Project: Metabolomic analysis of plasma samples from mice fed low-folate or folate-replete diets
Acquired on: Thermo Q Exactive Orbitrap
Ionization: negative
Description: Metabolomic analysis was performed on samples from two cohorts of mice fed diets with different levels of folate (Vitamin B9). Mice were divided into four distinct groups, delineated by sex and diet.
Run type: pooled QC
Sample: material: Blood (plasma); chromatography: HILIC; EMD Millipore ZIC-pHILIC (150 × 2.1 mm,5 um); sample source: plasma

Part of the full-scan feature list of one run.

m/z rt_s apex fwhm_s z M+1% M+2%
94.981 20 3.1e6 5 - - -
94.981 25 3.2e6 12 - - -
121.030 31 2.8e5 23 - - -
172.958 32 5.7e5 17 - - -
94.981 36 3.2e6 13 - - -
172.958 47 6.0e5 21 - - -
94.981 48 3.3e6 19 - - -
94.981 53 3.2e6 7 - - -
121.030 53 2.9e5 29 - - -
94.981 64 3.3e6 6 - - -
172.958 70 6.4e5 27 - - -
94.981 76 3.3e6 13 - - -
94.981 82 3.2e6 4 - - -
297.085 90 4.7e5 9 2 28 -
465.305 92 1.1e6 8 1 28 -
91.022 92 8.2e5 82 - - -
296.086 92 6.1e5 9 2 27 -
859.539 93 4.5e5 14 1 47 -
885.556 94 7.0e6 13 1 51 23
857.526 94 1.0e6 15 1 51 -
557.460 94 6.2e5 13 1 44 -
883.541 94 5.5e5 13 1 53 -
278.226 94 5.1e5 8 2 48 -
945.362 94 4.7e5 9 1 64 26
861.557 94 4.2e5 12 1 46 -
484.306 94 3.5e5 8 1 26 -
98.398 94 3.3e5 9 - - -
627.503 94 2.9e5 9 1 54 -
833.523 94 2.6e5 14 1 61 29
654.305 95 6.2e5 9 1 33 -
559.476 95 4.2e5 12 1 38 -
892.577 95 4.0e5 16 1 55 -
555.444 95 3.1e5 14 1 37 -
762.514 95 2.6e5 16 1 61 -
842.563 96 3.3e6 20 1 51 -
866.562 96 2.6e6 19 1 50 -
123.902 96 6.1e5 55 - - -
312.291 96 3.9e5 13 - - -
816.545 96 2.9e5 15 1 44 -
844.577 97 2.2e6 23 1 43 -
894.593 97 8.5e5 23 1 51 -
331.265 99 4.4e5 14 1 26 -
339.201 99 3.2e5 16 1 19 -
840.547 99 3.1e5 15 1 45 -
818.561 100 7.2e6 22 1 47 -
870.593 100 1.9e6 24 1 51 -
309.281 100 1.4e6 17 1 25 -
329.249 100 1.1e6 15 1 23 -
307.265 100 9.1e5 16 - - -
90.954 100 3.4e5 22 - - -
699.499 100 2.8e5 18 - - -
305.249 101 1.7e6 15 1 27 -
311.169 101 1.1e6 14 1 15 -
255.223 101 4.1e5 14 - - -
279.221 101 3.8e5 14 - - -
283.265 102 1.3e7 17 1 20 2
327.234 102 8.3e6 15 1 24 3
298.944 102 2.6e6 7 1 5 5
265.148 102 1.3e6 10 1 13 -
301.218 102 1.2e6 13 1 24 -
325.185 102 9.0e5 15 1 23 -
307.159 102 4.9e5 13 1 22 -
849.610 102 2.6e5 30 - - -
279.233 103 6.1e7 14 1 19 3
281.249 103 5.6e7 15 1 21 2
303.234 103 6.0e6 14 1 21 3
846.594 103 3.5e6 28 1 49 20
280.265 103 9.3e5 22 1 14 -
267.233 103 7.6e5 14 1 15 -
297.154 103 4.6e5 12 1 24 -
255.233 104 7.2e7 14 1 17 1
253.218 104 2.7e7 12 1 18 2
277.218 104 9.9e6 13 1 17 10
374.246 104 4.4e6 16 1 25 -
344.155 104 1.4e6 10 1 18 6
299.260 104 5.0e5 14 - - -
271.228 105 8.5e5 14 1 21 -
872.606 105 5.7e5 28 1 49 -
269.249 105 5.3e5 16 - - -
248.081 105 4.6e5 9 2 20 -
291.070 105 4.5e5 9 - - -
697.485 105 3.3e5 21 - - -
227.202 107 1.1e7 12 1 16 1
94.981 107 3.5e6 7 - - -
225.187 107 2.0e6 10 1 16 -
223.171 107 1.0e6 10 1 16 -
297.244 107 8.6e5 14 1 22 -
241.218 107 8.0e5 13 1 14 -
237.186 107 6.9e5 10 1 17 -
239.060 107 6.1e5 13 - - -
251.202 107 5.2e5 12 1 18 -
295.229 107 4.6e5 14 - - -
269.212 107 4.4e5 14 1 19 -
481.237 107 3.1e5 21 - - -
251.096 107 2.9e5 7 - - -
253.181 107 2.9e5 13 - - -
249.186 107 2.9e5 13 - - -
237.150 108 1.9e6 9 1 14 -
291.125 108 6.5e5 13 2 33 -
114.936 108 3.8e5 174 - - -
